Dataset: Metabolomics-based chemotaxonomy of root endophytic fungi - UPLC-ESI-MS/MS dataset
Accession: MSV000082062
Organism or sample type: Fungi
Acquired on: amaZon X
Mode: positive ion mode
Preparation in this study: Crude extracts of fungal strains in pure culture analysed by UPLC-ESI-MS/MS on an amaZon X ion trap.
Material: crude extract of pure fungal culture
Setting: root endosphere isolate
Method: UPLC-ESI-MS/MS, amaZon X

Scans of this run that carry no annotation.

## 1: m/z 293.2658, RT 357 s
148.9767: 2
203.0975: 5
213.0607: 2
229.0625: 7
231.1090: 5
239.0478: 6
247.0489: 9
257.0453: 100
258.0400: 14
275.0171: 93
276.0157: 11

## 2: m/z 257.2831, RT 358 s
107.1156: 3
133.1466: 2
183.0844: 4
187.1975: 3
196.9402: 9
198.0797: 9
198.9826: 3
201.0388: 34
211.0116: 10
213.0453: 5
214.9859: 11
220.9906: 5
224.9079: 24
225.0477: 3
229.0736: 100
230.0135: 10
236.8040: 3
239.0101: 67
239.1626: 8
241.9486: 9
243.0559: 16
244.1163: 3

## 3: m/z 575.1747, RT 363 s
356.9449: 2
487.1028: 9
488.0994: 3
513.0537: 21
514.0642: 9
531.0624: 4
556.0153: 3
557.0211: 100
557.9876: 35

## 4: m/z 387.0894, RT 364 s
229.1077: 3
245.1112: 18
246.0753: 2
247.1265: 100
248.1457: 12
303.0679: 10
327.1011: 2
341.1709: 17
342.1702: 4
354.0570: 6
367.1147: 10
368.0389: 5
369.1390: 14
370.1488: 3

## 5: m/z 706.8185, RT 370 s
380.2155: 6
398.3184: 41
399.2454: 9
424.0222: 2
560.3461: 100
561.3268: 40
562.3785: 2

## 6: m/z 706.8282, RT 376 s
278.1294: 3
336.2717: 2
380.1367: 2
398.3260: 21
399.2673: 9
417.0921: 5
481.1156: 3
560.3300: 100
561.3022: 38
562.3478: 11
642.1156: 2
647.0362: 2
647.9786: 3
687.1100: 5
688.1530: 11
689.0892: 9
690.0623: 5
691.0662: 3

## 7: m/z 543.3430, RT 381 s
278.9679: 6
324.9734: 100
325.9492: 17
326.9957: 4
469.0662: 2
470.0311: 2
496.9718: 4
499.0228: 11
500.0177: 2
515.0213: 6
516.0394: 2
524.9951: 10
526.0220: 4

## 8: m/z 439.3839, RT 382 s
217.0047: 13
273.0053: 100
273.9753: 15
350.9558: 4
360.9804: 6
362.9887: 4
363.9751: 6
365.0186: 6
374.9945: 13
377.0619: 5
378.0804: 3
379.0560: 21
380.0423: 9
381.0045: 13
393.0327: 4
397.0549: 8
403.0272: 17
404.0330: 5
405.0763: 16
421.0178: 37
422.0279: 5
423.0500: 9

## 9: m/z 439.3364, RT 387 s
217.0106: 12
272.9995: 100
273.9803: 17
314.9951: 5
361.0445: 6
363.0144: 7
364.1129: 7
375.0012: 17
377.0688: 10
379.0250: 21
380.0567: 8
381.0125: 11
381.9329: 5
397.0321: 13
403.0316: 19
405.1558: 45
406.1600: 7
419.2268: 12
420.1013: 13
421.0638: 56
422.0066: 13
423.0562: 14

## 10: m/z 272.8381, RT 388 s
215.0519: 6
226.9823: 10
227.9855: 2
243.0017: 23
244.0117: 6
245.0405: 18
255.0026: 100
256.0865: 4

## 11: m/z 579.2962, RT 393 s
443.0703: 4
445.1360: 3
471.0620: 11
472.0556: 4
472.9948: 7
474.1094: 4
487.1303: 7
488.1277: 3
499.0507: 4
505.0977: 3
515.0258: 8
517.0557: 9
518.0639: 3
529.0220: 3
533.0031: 100
534.0143: 31
535.1062: 6
538.9392: 14
543.0124: 6
560.0529: 11
560.9668: 19
561.9984: 10

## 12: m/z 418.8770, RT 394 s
194.1124: 10
233.0713: 9
247.0846: 49
261.1263: 100
263.1122: 14
272.9795: 6
279.0970: 8
289.1080: 6
343.2205: 6
347.2571: 12
357.1208: 25
361.1674: 11
369.1693: 6
371.2021: 21
373.1668: 36
374.1953: 6
375.2138: 14
376.2252: 7
387.1838: 13
399.1895: 28
401.1834: 49
402.1314: 6

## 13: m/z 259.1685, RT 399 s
147.0841: 21
185.0541: 69
190.9910: 100
205.9279: 48
207.0432: 3
213.0215: 37
216.9976: 74
230.0532: 71
231.0473: 5
238.8343: 28
240.9255: 85

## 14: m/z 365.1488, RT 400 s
109.1175: 2
123.0613: 4
187.1511: 3
189.1238: 7
221.0802: 4
241.1481: 2
243.0802: 5
249.1300: 6
259.1373: 3
269.1320: 3
287.0767: 5
289.1060: 3
293.0736: 6
311.1771: 27
312.1686: 3
327.0827: 7
329.1475: 72
330.1508: 14
345.1555: 11
346.0627: 3
347.1516: 100
348.1755: 17

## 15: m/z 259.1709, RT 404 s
105.1350: 15
187.0272: 25
187.1780: 11
190.9283: 13
198.2092: 23
213.1690: 24
217.1027: 24
229.0841: 15
231.2721: 24
239.0790: 4
241.0642: 100

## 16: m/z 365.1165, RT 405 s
189.1185: 3
293.1502: 2
311.1179: 7
312.1664: 2
329.1900: 43
330.1746: 11
347.1733: 100
348.1443: 19

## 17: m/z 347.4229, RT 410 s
105.1014: 3
123.0654: 5
145.0735: 4
147.1162: 3
187.0920: 7
189.1239: 9
201.1351: 5
203.0695: 4
219.2036: 2
221.1071: 5
233.1144: 3
249.1033: 3
251.1912: 2
265.1153: 5
273.1251: 3
275.1533: 3
293.1067: 12
294.2137: 3
311.1644: 33
312.1776: 8
329.1632: 100
330.1730: 25

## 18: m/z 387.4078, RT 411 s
247.1117: 100
248.1113: 14
299.1270: 3
316.0845: 3
318.2405: 4
341.0961: 20
342.1180: 3
354.0849: 3
369.0979: 20
370.2142: 3

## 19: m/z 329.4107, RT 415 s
119.0631: 7
141.0541: 6
145.1056: 9
147.1208: 11
185.0745: 6
187.1476: 24
189.1204: 14
221.1015: 6
237.0854: 6
247.0963: 6
251.1272: 12
255.1322: 7
265.1655: 6
269.0953: 6
273.0966: 7
275.0862: 8
283.1859: 6
287.1174: 6
293.1751: 51
294.1462: 14
311.1599: 100
312.1698: 19

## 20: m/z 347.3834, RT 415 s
189.1634: 3
221.0663: 3
273.1442: 3
289.1643: 3
291.1428: 9
293.1298: 5
311.1751: 20
312.1766: 5
329.1507: 100
330.1208: 24

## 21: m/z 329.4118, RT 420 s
119.0998: 5
140.9961: 7
145.0662: 9
147.0719: 7
161.0158: 4
185.1276: 7
187.1366: 14
189.0981: 13
201.1056: 7
237.0379: 6
247.0893: 8
251.0567: 9
255.0671: 8
265.1245: 8
273.1099: 17
275.1605: 4
283.1839: 6
287.1122: 6
293.1147: 39
294.1178: 10
311.1465: 100
312.1687: 14

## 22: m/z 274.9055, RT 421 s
132.9470: 9
145.0690: 21
186.9907: 10
204.2092: 9
209.1039: 10
213.2037: 34
214.2171: 15
215.0843: 9
216.9963: 9
219.0407: 28
227.1420: 23
232.9895: 10
237.0870: 36
238.0378: 36
245.0047: 18
245.9666: 14
247.1469: 16
255.0167: 65
255.1816: 22
256.0828: 27
256.9818: 100
257.9598: 19

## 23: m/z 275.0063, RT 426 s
123.0238: 6
141.0788: 6
145.1263: 14
159.0153: 6
185.1284: 5
194.9709: 11
209.0696: 13
211.0714: 12
213.0997: 24
215.1893: 10
216.8612: 7
216.9996: 5
219.1054: 24
227.0647: 42
233.1165: 8
237.0529: 62
238.0786: 8
245.0749: 12
255.0759: 100
256.0687: 5
256.9467: 58
259.9907: 5

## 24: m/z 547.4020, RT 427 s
232.9270: 7
275.0494: 6
292.9598: 10
299.9791: 6
340.9517: 7
360.0068: 25
362.0301: 9
420.0455: 100
421.0122: 22
422.0115: 36
460.0508: 14
485.0458: 8
487.0695: 31
501.0608: 11
503.0866: 23
504.0292: 8
510.9252: 15
511.9988: 8
528.0039: 7
529.0141: 58
530.0412: 22
531.0156: 52

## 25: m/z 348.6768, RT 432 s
175.0823: 4
183.0991: 3
185.0894: 9
189.1030: 5
199.1165: 3
201.1615: 3
203.0862: 18
215.1363: 4
217.1338: 4
221.0545: 56
233.0731: 4
251.1331: 20
252.0761: 4
265.1533: 4
293.1518: 4
295.1572: 10
311.1208: 9
313.2068: 17
329.1655: 100
330.1790: 15
331.1884: 24
332.1859: 4

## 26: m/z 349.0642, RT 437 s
123.0667: 7
185.0546: 22
201.1056: 5
203.0562: 13
205.1264: 5
209.1495: 6
221.0446: 61
222.0887: 8
223.1481: 6
225.0348: 5
233.0936: 6
251.1029: 23
252.1465: 6
265.1712: 8
293.1026: 4
295.1622: 13
311.1677: 10
313.2334: 16
329.1390: 100
330.1457: 17
331.1512: 32
332.1812: 5

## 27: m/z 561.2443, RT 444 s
203.0121: 7
204.0284: 3
312.9671: 8
340.9612: 35
341.9849: 7
367.0091: 4
497.0202: 38
498.0587: 13
499.0525: 9
500.0712: 5
501.0304: 24
502.0516: 7
515.0496: 83
516.0159: 29
517.0470: 19
518.0005: 5
525.0137: 100
525.9966: 35
527.0527: 7
543.0120: 83
544.0138: 23
544.9976: 3

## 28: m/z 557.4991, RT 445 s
307.0065: 100
307.9793: 20
308.9674: 2
338.9908: 4
352.8818: 3
428.1036: 3
434.9966: 4
481.1179: 2
495.0406: 5
496.9579: 3
510.9999: 2
512.0495: 4
513.0430: 9
514.0352: 2
520.1475: 2
521.1488: 3
531.0512: 7
536.9833: 2
538.0597: 5
539.0980: 8
540.0358: 10
540.9988: 20

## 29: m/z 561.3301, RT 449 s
203.0214: 10
312.9526: 6
339.0144: 4
340.9765: 33
342.0196: 5
489.0659: 9
497.0373: 45
498.0436: 9
499.0104: 14
499.9870: 7
501.0648: 30
502.0359: 6
505.0847: 4
515.0366: 100
516.0347: 41
517.0421: 30
525.0281: 82
526.0118: 31
527.0499: 10
543.0028: 88
543.9921: 35
545.0094: 8

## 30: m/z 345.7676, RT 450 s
145.1726: 16
147.0842: 13
159.1229: 12
187.1249: 13
201.0753: 19
213.1781: 10
221.0740: 11
251.1743: 9
269.1813: 9
281.1492: 8
287.0656: 60
288.0995: 14
289.1670: 9
291.1096: 12
299.2258: 15
301.1949: 12
309.1479: 35
310.1049: 8
311.1463: 32
327.1773: 100
328.1219: 21
329.1556: 66

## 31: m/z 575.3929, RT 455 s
286.9721: 5
289.0113: 2
485.0720: 11
486.0566: 4
512.0463: 2
513.0856: 25
514.0748: 6
529.0799: 2
530.1102: 2
531.0575: 18
532.0862: 6
539.0454: 7
540.0870: 3
541.0627: 4
556.0975: 2
557.0597: 100
558.0132: 37
558.9985: 13

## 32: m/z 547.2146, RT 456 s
244.9879: 10
274.9861: 12
359.9762: 11
362.0398: 10
420.0349: 52
422.0007: 20
461.0952: 10
467.0193: 27
468.9916: 24
470.0081: 12
483.0138: 23
484.0378: 9
485.0289: 20
486.0442: 11
487.0104: 12
500.9739: 12
503.0839: 10
511.0125: 42
511.9682: 10
528.9846: 100
529.9956: 37
531.0073: 27

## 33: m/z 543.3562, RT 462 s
175.0136: 16
202.9644: 24
244.9964: 100
245.9968: 13
246.9213: 3
296.9555: 22
297.9921: 3
298.9965: 83
300.0099: 17
324.9915: 5
469.0223: 6
470.0622: 3
483.0128: 4
497.0059: 10
498.9827: 4
506.9569: 4
508.0443: 2
515.0234: 41
516.0378: 13
525.0034: 41
525.9858: 8
527.0474: 4

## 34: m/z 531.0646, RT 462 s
216.9674: 16
259.0077: 100
260.0137: 17
273.0128: 42
273.9976: 7
323.0090: 23
324.0389: 16
445.0585: 22
445.9862: 7
446.9114: 4
453.0407: 4
467.0262: 15
468.1006: 5
468.9931: 4
485.0431: 11
486.0331: 7
487.0792: 18
488.1463: 8
495.0381: 5
512.0325: 11
513.0413: 54
514.0668: 17

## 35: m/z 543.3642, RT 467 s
175.0522: 21
203.0292: 38
244.9920: 100
245.9507: 14
297.0015: 28
298.0542: 7
299.0123: 91
299.9937: 12
324.9567: 3
469.0647: 8
497.0120: 8
498.0341: 4
499.0319: 7
507.0252: 19
507.9825: 5
515.0038: 40
515.9447: 9
517.0354: 3
524.0693: 5
524.9962: 57
526.0408: 23
527.0724: 5

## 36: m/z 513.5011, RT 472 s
454.9346: 2
457.1693: 4
467.0014: 3
470.0733: 6
471.0500: 14
472.0839: 4
483.0858: 3
485.0445: 100
486.0582: 33
487.0895: 5
495.0765: 8
498.0756: 5

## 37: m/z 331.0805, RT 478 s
145.0087: 3
147.0324: 3
149.1381: 3
161.1436: 3
182.9896: 3
187.1119: 6
189.1460: 13
191.1287: 7
201.1122: 4
203.0272: 3
221.1332: 5
251.1488: 3
253.1630: 5
273.2062: 3
275.1450: 3
277.2404: 3
293.1082: 8
295.1469: 32
296.1623: 10
311.1502: 18
313.1574: 100
314.1552: 15

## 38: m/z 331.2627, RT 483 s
161.1158: 2
163.0709: 3
187.1309: 3
189.1720: 11
191.1231: 11
201.1539: 2
221.0784: 3
253.1349: 4
277.2232: 3
295.1758: 30
296.1588: 8
311.1411: 2
313.1715: 100
314.1732: 19

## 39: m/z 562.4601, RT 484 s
481.0624: 4
499.0978: 8
499.9960: 3
525.0087: 6
527.0200: 6
528.1190: 3
543.0571: 15
544.0547: 5
545.0540: 100
546.0355: 36

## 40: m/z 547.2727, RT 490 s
221.0018: 8
272.9988: 12
274.9845: 36
325.0129: 35
439.0428: 9
455.0299: 10
457.0319: 12
461.0639: 51
462.0472: 16
467.0650: 9
473.0290: 16
479.0601: 17
483.0515: 100
484.0031: 30
485.0806: 17
485.9590: 8
500.9984: 100
502.0184: 23
511.0275: 43
512.0006: 16
528.9801: 58
529.9868: 22

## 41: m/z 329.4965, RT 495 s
119.0830: 11
141.0420: 6
145.0906: 10
147.0874: 9
187.0793: 17
201.2177: 7
203.1798: 7
219.0992: 5
223.0688: 6
237.0433: 9
247.0431: 12
251.1087: 14
253.0418: 7
255.0959: 11
265.2050: 7
269.1927: 7
273.0935: 20
283.0931: 6
293.1310: 45
294.1608: 9
311.1805: 100
312.1376: 20

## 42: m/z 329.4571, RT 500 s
105.1178: 7
119.0845: 8
145.0916: 11
147.0838: 10
187.1035: 20
189.0776: 13
199.0533: 6
201.0977: 10
221.0926: 7
237.1034: 6
247.0851: 12
251.0854: 8
255.1722: 7
265.2023: 8
269.1250: 8
273.0728: 14
283.1596: 8
287.1169: 6
293.1609: 59
294.1492: 11
311.1188: 100
312.1480: 21

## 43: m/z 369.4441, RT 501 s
162.9592: 4
229.0968: 100
230.1070: 11
231.2469: 3
244.0224: 3
245.1880: 3
261.0229: 3
273.0114: 11
299.1085: 7
300.0796: 2
350.0143: 3
350.2058: 3
351.1021: 14
351.9987: 20
357.7719: 5

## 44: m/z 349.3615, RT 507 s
123.0850: 8
159.0323: 5
185.0502: 16
187.1251: 5
203.0967: 27
209.0924: 5
213.1402: 5
215.1016: 6
221.1133: 100
222.0709: 8
223.1235: 5
225.1173: 6
231.0700: 4
233.1062: 9
251.1176: 30
265.1620: 6
295.1086: 19
313.1914: 32
314.1938: 5
329.1644: 17
331.2117: 48
332.1495: 9

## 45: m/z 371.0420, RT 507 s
163.0074: 41
229.0842: 10
231.1132: 100
232.0723: 13
352.0546: 4
353.9506: 2

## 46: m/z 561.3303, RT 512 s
244.9633: 4
273.0105: 15
313.0051: 6
471.0440: 11
481.0206: 29
482.0469: 10
483.9842: 4
487.0588: 6
497.0255: 44
497.9927: 16
499.0528: 49
500.0363: 13
500.9873: 4
506.9889: 6
515.0617: 17
516.0211: 5
517.0918: 6
525.0139: 36
526.0267: 14
543.0105: 100
543.9977: 32
545.0439: 7

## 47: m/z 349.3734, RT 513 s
123.0306: 7
185.0753: 23
187.1251: 7
189.2085: 11
191.1360: 6
203.1044: 26
215.1009: 6
221.0959: 88
222.1055: 11
223.0635: 5
233.1292: 10
251.0913: 28
252.1618: 6
295.1353: 19
296.1443: 11
311.1492: 6
313.1551: 30
314.2076: 6
329.1761: 12
330.1528: 26
331.1570: 100
332.1393: 17

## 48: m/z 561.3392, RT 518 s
244.9879: 5
272.9843: 11
312.9358: 5
471.0515: 9
475.0707: 5
481.0481: 34
482.0532: 9
483.0695: 5
487.0591: 7
497.0625: 47
498.0320: 19
499.0237: 48
500.0562: 15
501.0582: 6
515.0234: 25
516.0555: 7
517.0026: 8
525.0271: 31
525.9841: 10
542.9978: 100
544.0189: 34
544.9842: 10

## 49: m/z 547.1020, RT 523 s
231.0458: 8
243.0682: 5
259.0845: 2
270.9680: 7
273.0297: 20
274.0678: 3
275.0603: 3
483.0376: 3
485.1100: 5
486.1204: 2
501.0073: 5
502.0428: 5
503.0784: 31
504.0581: 8
511.0836: 3
519.1068: 4
527.0586: 4
528.1051: 4
529.0634: 100
530.0229: 30
531.0504: 4

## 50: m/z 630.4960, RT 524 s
569.2072: 2
575.9971: 4
577.0400: 3
578.9501: 12
580.0482: 7
580.9753: 2
594.0015: 60
594.9805: 20
595.9671: 3
611.1134: 8
611.9998: 100
612.9841: 48
614.0262: 16

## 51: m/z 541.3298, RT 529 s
469.9703: 2
471.0203: 4
485.0022: 22
486.0261: 7
490.9604: 2
498.0370: 11
499.0062: 100
499.9836: 26
501.0620: 4
512.9927: 90
513.9968: 30
515.0321: 5
525.9684: 15
527.0000: 4

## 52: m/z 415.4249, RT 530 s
115.0843: 2
116.9990: 2
119.0870: 100
120.0883: 9
126.9853: 12
128.0166: 3
128.9593: 3
133.0364: 25
151.0913: 3
188.0530: 3
217.0219: 4
235.0047: 3
247.0446: 4
259.0500: 7
276.9564: 12
279.1728: 4
295.0573: 28
397.1608: 22
398.1547: 5

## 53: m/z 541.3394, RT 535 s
471.0026: 4
485.0352: 30
486.0106: 7
486.9982: 2
490.9694: 2
497.1067: 2
497.9970: 8
498.9755: 100
499.9965: 26
501.0044: 6
508.9929: 11
512.9958: 71
513.9998: 17
515.0215: 8
523.0016: 14
523.9756: 6
524.9742: 21
525.9681: 15
527.0138: 3

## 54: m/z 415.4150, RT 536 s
115.0636: 5
116.9607: 3
119.0759: 100
120.0313: 5
127.0357: 7
133.0347: 19
247.0370: 7
258.7960: 3
259.0694: 2
260.0843: 2
264.9283: 2
277.0292: 13
279.0803: 8
295.0466: 34
296.0533: 2
368.0218: 2
396.1046: 4
397.1687: 18
398.1724: 12

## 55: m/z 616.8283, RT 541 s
201.1425: 11
271.0009: 10
273.0729: 11
287.0072: 10
309.1739: 7
311.1838: 8
327.1396: 9
329.1462: 12
409.0627: 7
555.0151: 8
557.0763: 14
561.1498: 7
571.1998: 6
573.0484: 22
579.1375: 18
580.1118: 9
581.1555: 19
597.1501: 100
598.1765: 51
599.1616: 63
600.1688: 19
600.9661: 18

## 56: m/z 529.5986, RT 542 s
270.9998: 22
271.9824: 7
341.0479: 18
343.0938: 7
402.9897: 6
419.1449: 10
453.0296: 8
455.0952: 5
467.1194: 5
469.1915: 7
472.0886: 8
483.1103: 14
485.1031: 18
486.9745: 7
493.1480: 19
494.0760: 7
498.0035: 6
501.1814: 22
510.7969: 6
511.2194: 100
512.2378: 38
513.1388: 27

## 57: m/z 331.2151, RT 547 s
109.1395: 8
175.1008: 5
185.1120: 5
187.1128: 6
189.1494: 17
191.1576: 16
203.1612: 11
213.1906: 5
221.1346: 9
223.0765: 10
235.1224: 6
237.1336: 6
239.0734: 5
257.1620: 10
267.1275: 6
275.0961: 9
277.2185: 10
295.1610: 60
296.1601: 14
311.0798: 14
313.1509: 100
314.1933: 20

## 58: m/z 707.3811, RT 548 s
506.0568: 3
507.1216: 2
524.1263: 12
525.0703: 3
671.1232: 15
672.1668: 7
673.1280: 4
688.1722: 4
689.1362: 100
690.1025: 45
691.1252: 14

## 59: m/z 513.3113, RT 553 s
321.0555: 13
409.1347: 5
410.0383: 6
435.0761: 11
436.9791: 6
451.1234: 14
453.0430: 17
454.1139: 8
467.0888: 66
468.0600: 30
469.0847: 35
470.0293: 19
471.0502: 45
472.0849: 17
479.9951: 13
485.0399: 100
486.0790: 33
487.0999: 7
495.0458: 90
495.9986: 28
498.0300: 32
499.0878: 9

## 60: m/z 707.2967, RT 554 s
344.0916: 2
524.1299: 4
525.0599: 2
661.1217: 5
662.1179: 4
669.2014: 3
670.0745: 3
671.1291: 12
672.1354: 7
673.1076: 3
687.1056: 100
688.0875: 63
689.1128: 74
690.0936: 30
691.1022: 12

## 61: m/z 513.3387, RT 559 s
321.0582: 7
331.0800: 9
438.0744: 8
451.0741: 16
453.0550: 14
454.0154: 11
467.0739: 74
468.0437: 29
469.0842: 20
470.0656: 14
471.0596: 45
471.9816: 7
480.0556: 9
481.0214: 8
485.0701: 88
486.0469: 29
494.1506: 9
495.0676: 100
495.9988: 31
497.1929: 8
498.0150: 24
499.0413: 9

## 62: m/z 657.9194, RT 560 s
350.0804: 11
351.0877: 42
352.0800: 35
353.0750: 5
368.1411: 32
369.0657: 100
370.0481: 19
614.0821: 3
622.1303: 5
638.0777: 13
639.1110: 5
640.0698: 47
641.0558: 18

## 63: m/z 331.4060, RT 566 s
109.1252: 2
121.1321: 3
161.0945: 2
185.0732: 3
187.1195: 4
189.1380: 13
191.1438: 7
203.1222: 3
221.0947: 5
223.1316: 3
235.1041: 3
239.1257: 3
253.1348: 5
275.1607: 3
277.2020: 7
278.2236: 2
285.1357: 2
295.1533: 46
296.1727: 9
313.1790: 100
314.1644: 20
